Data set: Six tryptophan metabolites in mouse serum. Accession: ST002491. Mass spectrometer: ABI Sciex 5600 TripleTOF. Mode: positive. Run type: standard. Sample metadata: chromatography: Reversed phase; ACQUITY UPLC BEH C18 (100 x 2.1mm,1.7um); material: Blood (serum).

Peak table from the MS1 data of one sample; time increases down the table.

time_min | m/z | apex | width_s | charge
1.31 | 121.5012 | 1.9e2 | 17 | -
1.31 | 212.9333 | 1.8e2 | 12 | -
1.31 | 363.8598 | 1.6e2 | 19 | -
1.31 | 297.9626 | 1.5e2 | 14 | -
1.31 | 216.9782 | 1.4e2 | 17 | -
1.31 | 330.8458 | 1.4e2 | 17 | -
1.31 | 219.9500 | 1.4e2 | 14 | -
1.31 | 152.9459 | 1.2e2 | 21 | -
1.31 | 98.9918 | 1.1e2 | 19 | -
1.31 | 106.9998 | 1.1e2 | 17 | -
1.31 | 106.9793 | 1.0e2 | 14 | -
1.31 | 227.9573 | 8.2e1 | 14 | -
1.35 | 78.7778 | 6.4e2 | 19 | -
1.35 | 193.9530 | 2.2e2 | 19 | -
1.35 | 350.8914 | 1.9e2 | 14 | -
1.35 | 167.4860 | 1.8e2 | 17 | -
1.35 | 136.9568 | 1.5e2 | 17 | -
1.35 | 385.9263 | 1.3e2 | 12 | -
1.35 | 116.9092 | 1.3e2 | 17 | -
1.35 | 182.9432 | 9.7e1 | 19 | -
1.35 | 343.9092 | 9.7e1 | 17 | -
1.35 | 64.9856 | 7.7e1 | 14 | -
1.35 | 63.0054 | 6.9e1 | 17 | -
1.39 | 246.9312 | 8.1e2 | 21 | -
1.39 | 263.9341 | 5.4e2 | 17 | -
1.39 | 62.0182 | 3.8e2 | 19 | -
1.39 | 137.9993 | 3.4e2 | 17 | -
1.39 | 308.9711 | 3.3e2 | 12 | -
1.39 | 276.9726 | 3.1e2 | 17 | -
1.39 | 373.8861 | 3.0e2 | 19 | -
1.39 | 299.9000 | 2.4e2 | 12 | -
1.39 | 177.9480 | 2.2e2 | 19 | -
1.39 | 220.9334 | 2.1e2 | 14 | -
1.39 | 269.9681 | 1.9e2 | 17 | -
1.39 | 265.9299 | 1.9e2 | 17 | -
1.39 | 312.8765 | 1.8e2 | 19 | -
1.39 | 232.9557 | 1.8e2 | 19 | -
1.39 | 341.9095 | 1.6e2 | 19 | -
1.39 | 467.3237 | 1.6e2 | 21 | -
1.39 | 176.9507 | 1.6e2 | 19 | -
